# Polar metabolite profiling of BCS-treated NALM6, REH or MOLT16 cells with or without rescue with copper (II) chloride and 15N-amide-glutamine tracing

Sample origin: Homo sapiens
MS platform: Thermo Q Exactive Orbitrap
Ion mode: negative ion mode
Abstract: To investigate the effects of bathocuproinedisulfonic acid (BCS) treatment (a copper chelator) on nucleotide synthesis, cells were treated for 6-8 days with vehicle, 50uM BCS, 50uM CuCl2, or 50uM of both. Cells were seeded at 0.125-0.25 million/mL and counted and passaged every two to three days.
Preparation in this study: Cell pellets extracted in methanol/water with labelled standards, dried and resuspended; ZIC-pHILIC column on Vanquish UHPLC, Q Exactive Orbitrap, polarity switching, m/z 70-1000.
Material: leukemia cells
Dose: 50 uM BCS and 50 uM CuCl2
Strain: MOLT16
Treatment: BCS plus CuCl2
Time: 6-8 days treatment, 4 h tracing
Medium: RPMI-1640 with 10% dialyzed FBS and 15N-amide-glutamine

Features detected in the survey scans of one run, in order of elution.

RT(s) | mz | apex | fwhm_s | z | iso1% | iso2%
650 | 578.961 | 7.5e5 | 25 | - | - | -
650 | 453.090 | 2.7e5 | 24 | - | - | -
650 | 193.036 | 1.8e5 | 16 | - | - | -
650 | 337.042 | 1.6e5 | 21 | - | - | -
651 | 361.023 | 1.4e6 | 12 | - | - | -
651 | 242.055 | 2.8e5 | 12 | - | - | -
651 | 317.033 | 2.1e5 | 9 | - | - | -
651 | 322.079 | 1.6e5 | 15 | - | - | -
651 | 290.100 | 1.4e5 | 25 | - | - | -
651 | 345.058 | 1.8e6 | 14 | - | - | -
651 | 350.074 | 3.2e5 | 15 | 1 | 21 | -
651 | 359.007 | 3.2e5 | 9 | 1 | 18 | -
651 | 236.042 | 3.0e5 | 11 | - | - | -
651 | 257.043 | 2.3e5 | 13 | - | - | -
651 | 116.985 | 2.0e5 | 46 | - | - | -
651 | 367.041 | 2.0e5 | 11 | - | - | -
651 | 283.058 | 1.8e5 | 12 | - | - | -
651 | 335.976 | 1.5e5 | 24 | - | - | -
651 | 553.082 | 1.5e5 | 22 | - | - | -
653 | 192.053 | 1.0e6 | 12 | - | - | -
653 | 213.053 | 2.2e5 | 16 | - | - | -
653 | 134.047 | 2.2e5 | 9 | - | - | -
653 | 579.964 | 1.7e5 | 22 | - | - | -
653 | 351.022 | 1.7e5 | 10 | - | - | -
653 | 199.992 | 1.7e5 | 22 | - | - | -
654 | 365.037 | 1.4e6 | 12 | 1 | 15 | -
654 | 465.089 | 9.6e5 | 12 | 1 | 15 | -
654 | 88.988 | 1.3e6 | 27 | - | - | -
654 | 289.034 | 3.9e5 | 12 | - | - | -
654 | 406.044 | 1.4e5 | 37 | - | - | -
654 | 379.966 | 1.4e5 | 21 | - | - | -
656 | 338.074 | 5.8e5 | 16 | 1 | 23 | -
656 | 266.089 | 5.2e5 | 10 | - | - | -
656 | 170.995 | 9.3e5 | 10 | - | - | -
656 | 118.016 | 3.3e5 | 15 | - | - | -
656 | 146.011 | 3.2e5 | 9 | - | - | -
656 | 206.032 | 2.3e5 | 30 | - | - | -
656 | 381.032 | 1.9e5 | 13 | - | - | -
656 | 153.032 | 1.8e5 | 50 | - | - | -
656 | 198.005 | 1.4e5 | 16 | - | - | -
657 | 392.017 | 1.5e6 | 10 | - | - | -
657 | 76.970 | 6.7e5 | 89 | - | - | -
657 | 389.018 | 5.8e5 | 9 | 1 | 16 | -
657 | 201.053 | 2.4e5 | 19 | - | - | -
657 | 306.084 | 1.9e5 | 17 | - | - | -
657 | 114.021 | 1.8e5 | 28 | - | - | -
657 | 149.011 | 1.7e5 | 10 | - | - | -
657 | 388.022 | 1.7e5 | 7 | - | - | -
657 | 537.055 | 1.7e5 | 7 | - | - | -
657 | 480.983 | 1.6e5 | 23 | - | - | -
657 | 93.035 | 1.4e5 | 31 | - | - | -
659 | 365.084 | 1.8e6 | 16 | 1 | 15 | -
659 | 310.989 | 3.4e5 | 14 | - | - | -
659 | 78.958 | 2.2e5 | 19 | - | - | -
659 | 424.055 | 1.8e5 | 7 | - | - | -
660 | 100.041 | 6.3e5 | 71 | - | - | -
660 | 165.021 | 3.7e5 | 561 | - | - | -
662 | 237.026 | 2.1e5 | 19 | - | - | -
662 | 112.990 | 3.6e5 | 19 | - | - | -
662 | 422.797 | 3.4e5 | 13 | - | - | -
662 | 135.013 | 2.6e5 | 9 | - | - | -
662 | 86.025 | 2.5e5 | 92 | - | - | -
662 | 309.993 | 1.6e5 | 6 | - | - | -
662 | 292.088 | 1.5e5 | 18 | - | - | -
663 | 135.036 | 1.6e6 | 28 | 1 | 13 | -
663 | 264.474 | 1.3e6 | 16 | - | - | -
663 | 307.048 | 1.1e6 | 18 | 1 | 10 | -
663 | 208.047 | 6.0e5 | 12 | - | - | -
663 | 545.970 | 5.6e5 | 15 | 1 | 22 | -
663 | 452.994 | 3.2e5 | 29 | - | - | -
663 | 306.052 | 3.1e5 | 15 | - | - | -
663 | 206.937 | 2.8e5 | 12 | - | - | -
663 | 244.962 | 2.6e5 | 3 | - | - | -
663 | 437.007 | 2.5e5 | 16 | - | - | -
663 | 738.982 | 2.5e5 | 10 | - | - | -
663 | 101.005 | 2.2e5 | 9 | - | - | -
663 | 233.012 | 2.1e5 | 4 | - | - | -
663 | 184.003 | 1.9e5 | 9 | - | - | -
663 | 440.999 | 1.6e5 | 17 | - | - | -
663 | 965.984 | 1.6e5 | 7 | - | - | -
663 | 394.902 | 1.5e5 | 15 | - | - | -
664 | 423.047 | 5.9e5 | 15 | - | - | -
665 | 87.009 | 1.6e6 | 31 | - | - | -
665 | 72.993 | 1.1e6 | 9 | - | - | -
665 | 392.904 | 9.9e5 | 14 | - | - | -
665 | 157.013 | 7.9e5 | 46 | - | - | -
665 | 438.983 | 7.2e5 | 10 | 1 | 28 | -
665 | 573.107 | 2.7e5 | 13 | - | - | -
665 | 158.926 | 2.7e5 | 13 | - | - | -
665 | 109.042 | 2.4e5 | 40 | - | - | -
665 | 535.973 | 2.2e5 | 13 | - | - | -
665 | 422.058 | 1.8e5 | 4 | - | - | -
665 | 93.035 | 1.8e5 | 7 | - | - | -
665 | 311.063 | 1.7e5 | 23 | - | - | -
665 | 81.779 | 1.6e5 | 6 | - | - | -
665 | 558.912 | 1.5e5 | 4 | - | - | -
666 | 516.975 | 3.2e5 | 9 | 2 | 38 | -
666 | 281.464 | 2.0e5 | 8 | - | - | -
666 | 89.025 | 1.6e6 | 32 | - | - | -
666 | 99.009 | 1.0e6 | 7 | - | - | -
